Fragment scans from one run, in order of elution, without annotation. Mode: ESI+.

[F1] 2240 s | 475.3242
363.199/100; 419.262/86; 362.196/64; 418.259/23; 475.325/22; 361.193/10; 306.134/4; 307.136/2; 305.129/2; 417.258/2; 128.954/1

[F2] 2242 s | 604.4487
131.997/100; 586.464/40; 544.438/36; 587.458/31; 473.317/25; 519.332/18; 576.697/14; 545.347/9; 569.445/9; 546.448/8; 265.206/7; 135.128/7; 542.706/6; 454.257/6

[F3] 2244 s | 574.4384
557.519/100; 311.322/92; 556.564/72; 301.139/69; 497.540/43; 475.271/38; 539.382/26; 547.612/21; 313.222/18; 314.873/16; 489.250/15; 473.368/14; 529.425/14; 518.311/14

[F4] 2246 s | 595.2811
578.184/100; 322.060/26; 239.223/24; 576.757/6; 535.480/4; 371.283/4; 537.337/4; 258.189/2; 278.868/2; 550.513/1; 514.432/1; 579.168/1; 531.713/1; 383.474/1

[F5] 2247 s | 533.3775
473.506/100; 515.485/36; 474.360/34; 524.945/19; 516.372/13; 459.509/8; 475.485/8; 477.432/6; 433.373/6; 448.229/5; 413.305/4; 491.602/3; 487.454/3; 449.155/3

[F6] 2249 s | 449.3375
431.478/100; 389.382/26; 413.373/17; 433.166/16; 432.455/13; 393.346/13; 391.270/10; 149.059/10; 337.341/8; 403.488/8; 348.303/7; 207.093/7; 407.452/7; 291.217/7

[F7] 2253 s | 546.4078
473.504/100; 529.485/92; 528.431/19; 537.981/9; 487.324/9; 461.168/8; 472.457/8; 486.401/8; 420.367/6; 490.326/5; 427.375/5; 530.405/5; 417.361/5; 511.516/5

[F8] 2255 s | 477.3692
421.394/100; 420.316/52; 460.483/40; 419.294/37; 417.228/24; 365.357/17; 433.664/10; 432.940/9; 403.291/8; 441.499/7; 395.420/7; 391.982/6; 111.100/6; 442.332/6

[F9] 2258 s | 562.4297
544.528/100; 467.141/68; 329.010/56; 545.519/56; 504.366/33; 503.314/23; 501.750/21; 502.384/19; 546.458/18; 330.037/17; 516.551/17; 526.779/17; 554.524/16; 521.682/16

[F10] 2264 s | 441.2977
423.447/100; 315.138/98; 381.272/60; 424.402/45; 356.289/35; 269.149/18; 385.251/16; 383.291/16; 422.806/15; 301.211/14; 311.335/12; 287.217/12; 197.166/11; 432.932/11

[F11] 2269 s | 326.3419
251.018/100; 308.257/82; 309.218/26; 267.118/24; 265.983/16; 132.153/16; 227.240/9; 253.158/8; 183.120/8; 135.059/7; 284.282/7; 256.176/6; 240.951/6; 254.226/6

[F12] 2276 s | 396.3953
378.400/100; 282.336/13; 354.743/7; 285.311/7; 267.054/5; 222.166/5; 352.709/5; 223.126/5; 249.258/4; 331.200/4; 361.277/4; 309.293/4; 319.191/4; 310.037/4

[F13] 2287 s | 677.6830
339.367/100; 338.379/57; 340.340/54; 322.310/4; 321.399/3; 304.279/2; 303.335/2; 659.555/1

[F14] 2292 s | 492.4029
270.200/100; 447.418/12; 271.248/8; 474.540/6; 475.446/3; 292.186/2

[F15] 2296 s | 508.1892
459.190/100; 237.098/31; 490.546/12; 491.587/6; 311.088/4; 458.052/3; 489.504/3

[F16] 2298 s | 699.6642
579.627/100; 601.678/97; 683.546/87; 641.597/87; 682.489/84; 681.553/69; 578.979/55; 362.364/53; 623.610/53; 415.381/37; 569.467/33; 674.551/33; 270.327/32; 615.494/29

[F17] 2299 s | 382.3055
284.333/100; 364.431/61; 365.417/10; 338.302/4; 272.323/3; 340.413/2; 137.935/2; 297.256/2; 350.338/2; 322.284/2; 109.125/2; 113.116/2; 282.352/2; 294.318/2

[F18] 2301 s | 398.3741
299.157/100; 380.371/75; 381.376/49; 127.991/20; 366.416/14; 300.238/14; 353.402/11; 341.279/8; 314.141/8; 233.037/8; 356.388/8; 336.765/7; 274.153/7; 286.982/6

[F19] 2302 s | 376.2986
128.952/100; 302.183/94; 321.883/57; 242.112/54; 167.122/47; 315.101/43

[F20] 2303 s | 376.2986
358.291/100; 321.230/42; 359.379/38; 316.235/34; 137.104/25; 250.289/18; 293.160/17; 279.231/15; 313.336/15; 111.081/12; 294.368/12; 297.271/11; 368.807/11; 208.158/11

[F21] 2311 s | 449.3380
431.448/100; 391.279/20; 432.812/18; 389.316/9; 404.303/9; 375.393/6; 405.032/6; 309.328/6; 393.430/6; 407.339/6; 123.121/6; 377.286/5; 295.369/5; 343.410/5

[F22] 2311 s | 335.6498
109.101/100; 95.085/84; 305.764/57; 296.910/54; 99.118/53; 247.133/52; 175.980/51; 314.672/51; 135.118/51; 213.964/49; 91.861/46; 289.938/45

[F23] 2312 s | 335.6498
317.368/100; 301.354/56; 167.885/22; 318.390/21; 292.291/20; 148.964/18; 111.124/16; 300.263/15; 224.197/13; 268.259/12; 289.302/11; 293.289/10; 165.140/10; 308.375/9

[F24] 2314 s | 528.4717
511.448/100; 510.473/75; 528.470/55; 484.947/38; 396.103/38; 520.643/32; 443.207/30; 473.419/30; 472.561/29; 468.511/26; 441.330/24; 444.167/21; 403.293/19; 436.661/17

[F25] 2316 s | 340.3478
323.305/100; 305.293/50; 322.375/17; 304.326/12; 340.345/8; 256.209/3; 227.162/3; 284.321/3; 270.273/3; 213.221/3; 269.240/3; 228.166/2; 199.080/2; 242.184/2

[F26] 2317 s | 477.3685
459.496/100; 460.328/51; 421.469/21; 140.008/20; 417.429/17; 419.352/16; 469.136/12; 431.353/11; 441.445/11; 102.101/11; 361.437/8; 432.457/8; 209.230/8; 363.720/7

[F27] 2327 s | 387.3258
201.111/100; 370.458/26; 369.335/20; 219.208/10; 173.121/8; 329.345/4; 217.204/4; 301.329/3; 327.342/3; 189.174/3; 245.286/2; 145.173/2; 343.176/2; 361.188/2

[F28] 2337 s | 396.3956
378.344/100; 379.317/73; 354.326/71; 336.361/48; 324.374/15; 282.216/12; 263.264/11; 312.276/11; 208.205/11; 284.326/11; 360.442/10; 388.240/9; 340.388/9; 227.105/8

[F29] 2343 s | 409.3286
391.384/100; 151.100/12; 349.301/11; 373.458/9; 191.146/6; 353.438/5; 392.310/5; 335.379/4; 367.424/4; 321.299/4; 265.332/4; 153.141/4; 289.294/4; 239.150/3

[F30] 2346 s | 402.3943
114.941/100; 384.333/75; 385.346/65; 283.328/62; 97.006/21; 314.326/16; 311.384/14; 141.128/12; 202.055/12; 111.091/10; 133.077/10; 339.091/10; 193.161/8; 203.241/8

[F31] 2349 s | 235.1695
118.008/100; 217.188/53; 179.185/14; 135.038/8; 165.122/6; 191.167/6; 193.096/6; 177.056/6; 175.136/5; 137.106/5; 121.062/5; 109.122/4; 218.105/4; 189.235/4

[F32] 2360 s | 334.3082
316.259/100; 253.288/55; 319.289/48; 262.265/35; 275.038/27; 222.255/25; 98.999/24; 304.317/22; 113.006/21; 250.114/18; 249.027/17; 309.173/15; 124.101/14; 317.285/12

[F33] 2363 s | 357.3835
312.380/100; 340.419/15; 268.831/13; 348.798/13; 300.201/10; 315.317/10; 184.153/9; 322.230/8; 297.182/8; 313.985/6; 203.199/6; 287.294/6; 302.315/6; 243.230/5

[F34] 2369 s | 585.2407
568.140/100; 211.142/23; 340.042/13; 566.853/7; 565.934/4; 419.389/2; 211.942/2; 525.442/2; 509.397/1; 500.086/1

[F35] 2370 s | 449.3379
431.386/100; 389.432/23; 404.469/22; 432.237/18; 433.162/16; 393.282/11; 375.311/10; 319.331/9; 249.029/9; 351.362/9; 183.129/7; 407.447/7; 347.295/7; 413.425/7

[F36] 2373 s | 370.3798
355.061/100; 353.378/91; 259.111/41; 326.343/34; 241.108/15; 146.987/15; 129.025/15; 268.186/14; 283.029/13; 356.193/11; 327.304/7; 289.187/4; 335.297/3; 209.127/3

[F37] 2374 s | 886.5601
827.589/100; 868.647/55; 799.608/41; 800.652/33; 701.907/31; 850.782/26; 760.533/25; 826.707/24; 840.468/21; 739.734/19; 765.692/18; 798.472/17; 674.635/17; 802.655/16

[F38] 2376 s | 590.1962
573.532/100; 572.622/34; 571.543/22; 532.517/14; 503.690/10; 530.869/9; 568.150/9; 505.327/9; 531.667/9; 211.131/8; 549.970/6; 361.423/6; 356.266/5; 219.088/5

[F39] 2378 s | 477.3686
459.495/100; 460.407/51; 432.424/26; 469.095/13; 417.276/9; 421.505/8; 167.018/7; 393.347/7; 430.514/6; 433.345/6; 435.415/5; 423.479/5; 324.346/4; 389.655/4

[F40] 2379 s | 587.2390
570.317/100; 569.617/63; 211.231/24; 342.119/11; 527.601/7; 529.583/4; 212.198/4; 568.238/4; 578.769/4; 213.103/3; 459.258/3; 513.499/3; 511.287/3; 541.476/3

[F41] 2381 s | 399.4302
299.157/100; 255.139/52; 381.393/36; 273.283/17; 129.046/14; 199.088/10; 382.392/8; 315.083/7; 231.085/6; 339.386/5; 111.036/5; 300.249/5; 311.334/5; 355.885/4

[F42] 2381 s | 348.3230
348.324/100; 290.043/1; 346.111/1; 288.909/1; 308.246/1; 137.924/1

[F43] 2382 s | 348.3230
330.255/100; 331.239/42; 292.362/39; 207.017/25; 307.157/19; 86.092/18; 231.274/17; 304.296/15; 249.121/14; 187.108/14; 95.102/14; 247.214/12; 168.147/8; 153.042/8

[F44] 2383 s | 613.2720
595.720/100; 594.863/91; 553.412/64; 528.179/53; 596.731/52; 591.533/43; 358.238/34; 570.714/26; 537.401/22; 557.530/22; 448.846/21; 493.454/21; 442.382/19; 357.210/18

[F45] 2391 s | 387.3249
201.111/100; 173.147/16; 331.378/15; 369.338/12; 219.181/11; 341.388/5; 370.358/4; 149.063/3; 202.030/3; 332.256/3; 326.374/3; 172.130/3; 203.176/2; 163.137/2

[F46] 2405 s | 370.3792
314.189/100; 352.359/99; 106.086/91; 325.329/89; 195.036/73; 361.969/38; 128.953/35; 344.851/32; 229.983/26

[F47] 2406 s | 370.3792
355.148/100; 352.351/93; 314.299/47; 353.381/44; 282.055/20; 327.088/14; 315.250/13; 310.161/12; 313.135/11; 311.070/10; 189.211/10; 326.266/9; 328.307/9; 88.040/8

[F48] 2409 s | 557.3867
540.580/100; 539.482/89; 549.184/28; 497.477/23; 501.494/18; 499.581/18; 512.680/17; 521.711/17; 323.286/16; 472.704/15; 515.460/12; 475.356/12; 319.170/9; 421.369/8

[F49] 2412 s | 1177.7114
886.759/100; 885.743/47; 884.788/17; 1159.915/6; 1133.994/4; 887.927/2

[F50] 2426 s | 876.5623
858.750/100; 286.972/95; 792.212/53; 816.540/42; 868.113/36; 840.514/36; 592.407/34; 833.394/33; 770.596/33; 715.847/33; 817.695/33; 714.831/30; 821.682/29; 594.584/29

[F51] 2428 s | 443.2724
443.269/100; 387.209/28; 376.231/2; 331.143/2; 132.093/2; 270.000/2; 401.372/2; 123.162/2; 367.295/2; 425.321/2

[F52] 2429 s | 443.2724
387.228/100; 425.403/39; 324.235/12; 388.267/12; 426.400/11; 385.450/11; 398.334/10; 383.386/9; 287.345/6; 386.435/6; 369.196/6; 402.358/6; 300.337/6; 417.026/5

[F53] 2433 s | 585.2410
568.272/100; 211.151/36; 567.356/26; 339.976/13; 500.343/9; 527.300/7; 299.313/7; 525.407/6; 375.675/6; 541.191/6; 475.433/5; 384.286/5; 523.080/4; 565.574/4

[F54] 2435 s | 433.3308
293.145/100; 415.486/66; 289.227/58; 307.218/58; 141.077/58; 127.030/55; 275.095/51; 320.955/40; 322.988/31; 416.379/31; 149.066/18; 166.935/15; 373.346/11; 99.078/10

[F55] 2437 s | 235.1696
118.106/100; 217.117/42; 175.102/16; 193.115/15; 179.097/10; 165.209/4; 137.152/4; 129.913/4; 149.110/4; 130.948/3; 176.193/3; 189.110/2; 161.089/2; 204.914/2

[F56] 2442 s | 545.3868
527.460/100; 487.436/47; 460.202/39; 500.322/35; 485.448/27; 427.420/24; 489.369/23; 528.482/22; 501.014/19; 510.483/15; 373.258/15; 537.396/13; 484.403/12; 501.896/12

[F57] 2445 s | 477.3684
459.392/100; 460.401/77; 432.473/51; 419.414/18; 361.402/14; 417.460/13; 461.433/12; 267.280/11; 349.427/10; 420.240/10; 421.297/9; 403.390/9; 389.418/9; 435.459/7

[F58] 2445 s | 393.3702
393.371/100; 123.117/16; 149.024/15; 109.101/14; 150.027/13; 113.060/11; 128.953/9; 137.132/9; 95.085/9; 97.101/7; 151.026/7; 376.259/7; 317.322/6; 163.149/6

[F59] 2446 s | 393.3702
375.339/100; 376.334/34; 357.409/18; 150.011/16; 281.195/16; 149.026/15; 334.333/13; 277.307/10; 280.112/10; 151.029/10; 109.114/8; 309.334/8; 113.108/7; 263.236/7

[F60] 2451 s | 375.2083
319.180/100; 359.125/29; 320.204/9; 263.145/8; 357.430/6; 305.357/4; 329.266/3; 290.067/3; 316.771/2; 165.145/2; 270.235/2; 123.112/2; 249.117/2; 149.108/2

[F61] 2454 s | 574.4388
265.253/100; 237.254/59; 557.651/45; 556.529/42; 339.331/36; 321.382/27; 135.084/21; 487.474/18; 501.668/17; 529.553/14; 515.492/14; 555.878/14; 163.094/13; 311.324/12

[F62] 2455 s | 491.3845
473.469/100; 431.376/22; 433.519/17; 455.465/15; 474.466/15; 403.365/11; 391.339/11; 472.771/10; 270.265/9; 377.434/9; 435.385/8; 406.310/8; 421.398/7; 415.378/6

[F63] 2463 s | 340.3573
268.207/100; 284.256/76; 267.250/24; 250.257/13; 296.357/10; 137.118/10; 323.367/8; 95.130/7; 280.210/6; 304.250/6; 81.085/5; 305.312/5; 152.074/5; 111.025/5

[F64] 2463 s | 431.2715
375.208/100; 319.146/37; 98.984/22; 311.294/6; 149.024/5; 263.083/5; 431.268/4; 208.953/3; 361.027/2; 312.299/2; 210.951/2; 125.133/1

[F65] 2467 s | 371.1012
285.010/100; 355.070/71; 266.999/34; 281.051/7; 299.061/6; 149.045/5; 268.978/5; 342.372/4; 195.036/4; 339.041/2; 352.358/2; 325.331/2; 203.144/1; 167.057/1

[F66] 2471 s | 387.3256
201.084/100; 173.019/12; 243.158/11; 219.101/11; 370.346/5; 217.136/4; 202.175/3; 327.251/3; 177.149/2; 343.808/2; 205.108/2; 187.160/2; 294.142/1; 313.357/1

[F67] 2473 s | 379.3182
361.386/100; 319.250/17; 323.263/17; 239.173/16; 295.318/13; 281.339/9; 191.126/9; 193.185/8; 225.100/8; 109.050/8; 267.294/8; 151.188/7; 337.231/7; 211.218/6

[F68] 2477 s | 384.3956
310.337/100; 366.383/95; 323.293/67; 348.753/19; 324.300/19; 338.331/16; 356.682/16; 175.110/13; 349.409/12; 328.346/10; 137.048/9; 358.851/9; 103.078/9; 103.999/8

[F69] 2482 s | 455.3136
437.424/100; 329.266/95; 438.312/64; 315.120/46; 436.655/42; 447.072/25; 413.358/23; 371.188/16; 397.335/16; 394.804/16; 323.208/15; 410.989/13; 245.250/12; 311.340/12

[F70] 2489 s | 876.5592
287.037/100; 858.770/83; 789.644/75; 791.546/68; 594.280/43; 788.828/32; 692.219/28; 600.960/28; 592.496/26; 823.051/26; 506.294/25; 551.533/19; 816.474/19; 819.631/18

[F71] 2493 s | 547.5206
210.160/100; 530.611/66; 529.580/11; 531.661/5; 211.142/4; 209.230/2; 513.620/2; 487.513/2; 489.529/1; 191.960/1

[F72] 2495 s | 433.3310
141.028/100; 127.033/96; 275.094/94; 293.140/89; 289.072/66; 307.170/60; 85.059/56; 99.011/21; 149.023/11; 321.011/10; 415.386/10; 323.052/7; 166.952/6; 416.367/5

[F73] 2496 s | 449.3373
431.422/100; 432.322/26; 389.047/25; 433.247/24; 407.388/16; 365.069/15; 413.503/12; 313.253/10; 417.459/9; 404.370/9; 419.472/8; 267.284/8; 405.215/7; 305.328/7

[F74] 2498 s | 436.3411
391.359/100; 419.422/11; 418.491/10; 390.256/6; 149.132/1; 377.425/1; 375.886/1; 363.359/1; 127.118/1; 400.825/1; 323.088/1

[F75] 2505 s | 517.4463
405.332/100; 363.362/18; 502.463/14; 445.444/6; 461.441/2; 499.544/2; 251.249/2; 406.330/2; 364.295/1; 331.358/1

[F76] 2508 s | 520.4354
503.458/100; 502.454/51; 357.319/11; 407.366/10; 485.431/10; 408.442/9; 426.387/8; 462.392/8; 504.279/8; 505.674/8; 447.482/8; 420.420/7; 284.125/6; 300.248/6

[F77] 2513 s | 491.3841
473.487/100; 433.480/36; 431.500/33; 483.090/25; 474.507/21; 435.449/14; 447.702/9; 403.397/9; 404.344/9; 374.324/8; 459.425/7; 179.012/7; 139.055/7; 405.480/7

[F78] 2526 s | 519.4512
519.452/100; 407.327/15; 406.324/11; 364.325/5; 365.329/4; 504.429/4; 224.979/1; 251.197/1; 447.405/1; 252.203/1; 405.322/1; 363.321/1; 445.400/1; 513.021/1

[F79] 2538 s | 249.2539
132.015/100; 118.073/25; 232.171/6; 206.971/5; 161.107/5; 176.140/4; 160.172/4; 231.191/3; 173.171/2; 203.136/2; 221.211/2; 191.229/1; 175.098/1

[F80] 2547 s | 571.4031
553.585/100; 554.471/54; 511.233/34; 563.268/30; 513.265/30; 544.855/17; 535.478/15; 540.994/14; 261.008/13; 343.137/11; 222.143/11; 489.439/10; 524.692/9; 527.297/9

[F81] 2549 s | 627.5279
340.325/100; 341.363/63; 339.282/47; 609.472/8; 610.673/7; 270.195/6; 569.501/4; 203.148/4; 394.406/3; 567.447/3; 551.473/3; 342.212/3; 611.616/3; 204.203/3

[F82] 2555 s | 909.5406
649.551/100; 648.536/37; 282.953/21; 647.538/19; 627.550/7; 284.019/7; 285.036/6; 625.669/4; 667.636/3; 666.600/3; 626.523/2; 851.665/2; 650.566/2; 891.656/2

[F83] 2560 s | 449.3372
431.427/100; 389.340/40; 329.271/31; 432.348/28; 433.194/18; 393.312/16; 391.424/14; 403.425/13; 413.491/11; 404.394/10; 361.135/10; 276.794/8; 383.402/7; 151.054/7

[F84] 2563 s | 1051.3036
931.771/100; 990.887/82; 769.277/67; 915.784/59; 991.683/58; 929.691/46; 801.766/42; 932.817/34; 838.687/33; 966.618/32; 951.678/32; 689.689/31; 945.917/31; 805.215/31

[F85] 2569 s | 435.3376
290.181/100; 291.205/93; 276.262/79; 377.460/73; 141.126/70; 127.091/69; 142.119/62; 277.175/60; 128.126/48; 309.362/42; 275.217/41; 289.282/41; 323.158/29; 295.249/28

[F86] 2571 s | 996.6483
978.883/100; 834.465/36; 492.667/31; 938.719/29; 954.713/27; 969.763/27; 747.830/24; 736.495/21; 695.385/21; 911.693/21; 849.715/19; 929.813/16; 818.407/14; 515.195/13

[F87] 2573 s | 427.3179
269.277/100; 315.255/63; 217.184/39; 410.489/36; 409.417/32; 287.349/21; 129.036/16; 371.380/15; 367.218/11; 399.441/11; 329.381/8; 141.150/8; 353.360/6; 395.402/5

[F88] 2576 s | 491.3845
473.464/100; 431.427/33; 474.571/23; 433.290/14; 225.208/13; 446.534/12; 483.215/10; 455.451/8; 393.363/8; 445.500/7; 389.380/7; 329.266/7; 308.091/7; 163.084/6

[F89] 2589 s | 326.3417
251.061/100; 308.231/55; 127.097/27; 252.173/23; 309.263/21; 266.103/20; 267.206/18; 216.251/12; 175.003/11; 284.153/11; 137.077/9; 265.318/8; 132.116/8; 272.171/6

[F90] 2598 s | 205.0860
149.043/100; 163.007/44; 188.032/32; 161.932/22; 163.988/13; 123.039/12; 130.997/8; 187.122/7; 178.019/5

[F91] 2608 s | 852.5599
765.591/100; 834.843/51; 793.847/47; 287.123/41; 794.817/20; 835.531/18; 808.771/12; 776.441/11; 766.460/11; 549.435/11; 504.352/10; 610.517/9; 616.268/9; 709.619/8

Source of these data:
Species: Homo sapiens
MS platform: LTQ Orbitrap Velos
Study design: Primary human lung fibroblasts were infected with recombinant MERS coronavirus (icMERS-CoV) or mock-infected, and cells were collected over a 0 to 48 h time course for lipidomics. The design compares infected with time-matched mock cells, with five replicates per condition.
Time: 12 h
Material: primary lung fibroblasts
Treatment: icMERS-CoV infection
Method: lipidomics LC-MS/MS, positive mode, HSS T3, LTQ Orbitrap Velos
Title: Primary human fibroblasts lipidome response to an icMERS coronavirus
